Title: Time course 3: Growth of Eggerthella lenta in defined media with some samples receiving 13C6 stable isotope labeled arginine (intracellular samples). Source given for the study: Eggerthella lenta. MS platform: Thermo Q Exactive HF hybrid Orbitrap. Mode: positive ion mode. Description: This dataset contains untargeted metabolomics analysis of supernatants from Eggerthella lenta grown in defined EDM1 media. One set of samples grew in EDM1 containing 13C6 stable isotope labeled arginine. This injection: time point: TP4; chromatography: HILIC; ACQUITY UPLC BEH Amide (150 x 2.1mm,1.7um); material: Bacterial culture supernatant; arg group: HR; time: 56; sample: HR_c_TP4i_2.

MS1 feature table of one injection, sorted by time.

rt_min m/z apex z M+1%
4.31 168.9198 4.2e4 - -
4.31 184.1336 4.0e4 - -
4.31 196.1615 2.5e5 - -
4.31 184.9894 1.1e5 - -
4.31 385.1245 6.4e4 - -
4.31 300.2021 5.2e4 - -
4.31 152.0708 5.1e4 - -
4.32 196.1804 2.4e5 - -
4.32 125.9724 1.2e5 - -
4.32 215.1051 1.1e5 - -
4.32 121.0398 7.5e4 - -
4.32 328.8927 6.7e4 - -
4.32 276.8973 6.4e4 - -
4.32 111.9845 6.3e4 - -
4.32 196.1510 6.1e4 - -
4.32 371.3158 5.2e4 - -
4.32 434.8218 5.0e4 - -
4.32 214.2043 4.3e4 - -
4.34 214.0349 2.7e5 - -
4.34 197.1683 9.7e4 - -
4.34 115.9642 8.3e4 - -
4.34 245.1143 6.1e4 - -
4.34 93.0739 6.0e4 - -
4.34 196.1214 5.7e4 - -
4.34 313.1435 5.1e4 - -
4.34 74.0853 5.1e4 - -
4.34 462.1473 4.2e4 - -
4.34 343.2121 3.9e4 - -
4.34 124.0871 7.2e5 1 8
4.34 182.9756 1.9e5 - -
4.34 160.9695 9.5e4 - -
4.34 304.8920 9.4e4 - -
4.34 230.2478 8.1e4 - -
4.34 70.9420 6.5e4 - -
4.34 105.0700 5.8e4 - -
4.34 208.1699 5.8e4 - -
4.34 99.0135 5.0e4 - -
4.34 438.3791 5.0e4 - -
4.34 182.1538 4.2e4 - -
4.34 114.9353 4.0e4 - -
4.35 217.0980 6.1e4 - -
4.35 170.0814 4.2e4 - -
4.36 74.0990 9.8e4 - -
4.37 139.0755 5.3e4 - -
4.39 104.1071 9.6e4 - -
4.39 214.0572 8.4e4 - -
4.41 214.0595 7.8e4 - -
4.42 214.1191 9.8e4 - -
4.44 215.1049 9.0e4 - -
4.44 99.0136 5.0e4 - -
4.44 233.1217 4.9e4 - -
4.44 218.0911 4.3e4 - -
4.45 94.0653 4.0e5 1 11
4.45 60.0575 5.9e4 - -
4.45 124.0758 4.7e4 - -
4.46 96.9610 1.6e5 - -
4.46 214.9722 1.5e5 - -
4.46 213.2127 1.3e5 - -
4.46 441.7889 1.1e5 2 68
4.46 237.2325 9.0e4 - -
4.46 111.0554 8.0e4 - -
4.46 115.9643 7.7e4 - -
4.46 214.0495 6.9e4 - -
4.46 258.8860 4.8e4 - -
4.46 227.1754 4.7e4 - -
4.46 182.9681 4.4e4 - -
4.46 202.0536 4.3e4 - -
4.46 137.9985 4.3e4 - -
4.47 101.1074 1.6e5 - -
4.47 182.9413 6.8e4 - -
4.47 91.0544 5.4e4 - -
4.47 170.1290 4.1e4 - -
4.48 118.9429 6.5e4 - -
4.48 435.8201 5.3e4 - -
4.48 314.0145 4.2e4 - -
4.50 214.1505 2.1e5 - -
4.50 183.9841 1.1e5 - -
4.50 231.1302 6.5e4 - -
4.51 136.0620 3.9e5 - -
4.51 140.9667 8.2e4 - -
4.51 181.1336 7.9e4 - -
4.51 60.0575 6.3e4 - -
4.51 99.0137 6.0e4 - -
4.51 182.9697 5.7e4 - -
4.51 213.9741 4.9e4 - -
4.51 260.1511 4.0e4 - -
4.52 214.0703 3.1e5 - -
4.52 213.2074 7.4e4 - -
4.54 214.0295 2.1e5 - -
4.54 188.1289 5.0e4 - -
4.55 125.0712 3.2e5 - -
4.55 137.0003 2.0e5 - -
4.55 226.0904 1.8e5 - -
4.55 143.9629 1.5e5 - -
4.55 214.0603 1.3e5 - -
4.55 181.9933 1.0e5 - -
4.55 196.1560 9.1e4 - -
4.55 198.1744 8.3e4 - -
4.55 318.1930 7.5e4 - -
4.55 181.1701 6.0e4 - -
4.55 74.1082 5.7e4 - -
4.56 198.1769 3.2e5 - -
4.56 196.1615 2.9e5 - -
4.56 182.9777 2.7e5 - -
4.56 196.1798 2.5e5 - -
4.56 160.9731 1.7e5 - -
4.56 139.9989 1.5e5 - -
4.56 158.9490 1.3e5 - -
4.56 137.9877 1.1e5 - -
4.56 198.1962 8.9e4 - -
4.56 197.1682 8.3e4 - -
4.56 183.0304 8.3e4 - -
4.56 196.1527 8.0e4 - -
4.56 404.8166 5.2e4 - -
4.56 196.1897 5.1e4 - -
4.56 227.2197 4.6e4 - -
4.56 309.8953 4.4e4 - -
4.56 183.0040 4.0e4 - -
4.57 111.9845 7.4e4 - -
4.57 89.1074 4.3e4 - -
4.58 317.1898 4.5e5 - -
4.58 289.8893 4.1e5 - -
4.58 130.1592 4.0e5 - -
4.58 140.9668 7.9e4 - -
4.58 144.9570 7.8e4 - -
4.58 407.8241 7.6e4 - -
4.58 248.8628 6.4e4 - -
4.58 431.8242 6.0e4 - -
4.58 141.9727 5.8e4 - -
4.58 290.2692 5.3e4 - -
4.58 277.8605 5.2e4 - -
4.58 196.1218 5.1e4 - -
4.58 141.1026 4.4e4 - -
4.58 314.0144 4.1e4 - -
4.58 330.9159 2.6e5 - -
4.58 129.9588 1.8e5 - -
4.58 141.9906 9.5e4 - -
4.58 196.2200 7.6e4 - -
4.58 183.0006 5.8e4 - -
4.58 143.1544 5.0e4 - -
4.58 144.9626 4.6e4 - -
4.58 182.9422 4.5e4 - -
4.58 146.0966 4.5e4 - -
4.58 198.2367 4.0e4 - -
4.58 112.0180 3.9e4 - -
4.59 103.0867 4.1e4 - -
4.60 201.9763 5.3e4 - -
4.60 159.0268 4.8e4 - -
4.60 99.9690 4.3e4 - -
4.60 651.6802 4.1e4 - -
4.61 87.0918 6.5e5 - -
4.61 192.1599 3.7e5 1 13
4.61 141.9523 2.3e5 - -
4.61 182.9758 2.2e5 - -
4.61 364.7979 1.3e5 - -
4.61 154.0864 9.6e4 - -
4.61 113.0711 7.5e4 - -
4.61 140.9668 6.9e4 - -
4.61 217.0979 6.0e4 - -
4.61 177.9801 5.4e4 - -
4.61 97.9645 5.1e4 - -
4.61 214.0487 5.1e4 - -
4.61 208.1699 4.6e4 - -
4.61 99.0917 4.0e4 - -
4.62 184.9895 1.1e5 - -
4.63 214.0500 5.9e4 - -
4.65 218.0913 4.7e4 - -
4.66 264.8734 2.3e5 - -
4.66 182.9978 1.3e5 - -
4.66 114.9672 1.0e5 - -
4.66 214.1225 9.7e4 - -
4.66 187.9849 6.3e4 - -
4.66 99.9683 5.0e4 - -
4.66 536.7278 4.8e4 - -
4.66 214.2111 4.6e4 - -
4.67 100.9321 4.0e5 - -
4.67 214.0706 3.6e5 - -
4.67 433.8197 3.1e5 - -
4.67 286.8920 3.1e5 - -
4.67 329.9187 2.6e5 - -
4.67 274.2744 2.6e5 - -
4.67 98.9722 1.6e5 - -
4.67 214.0637 1.5e5 - -
4.67 307.9001 1.3e5 - -
4.67 97.0762 1.2e5 - -
4.67 197.1683 1.1e5 - -
4.67 198.1960 8.6e4 - -
4.67 196.1530 8.2e4 - -
4.67 182.9698 8.0e4 - -
4.67 306.9020 7.8e4 - -
4.67 214.1259 6.3e4 - -
4.67 183.0042 6.2e4 - -
4.67 196.1910 5.9e4 - -
4.67 309.8954 5.7e4 - -
4.67 432.8229 5.7e4 - -
4.67 71.9722 4.4e4 - -
4.68 214.1123 2.6e5 - -
4.68 214.0298 2.3e5 - -
4.68 217.0979 6.4e4 - -
4.69 214.9775 7.6e4 - -
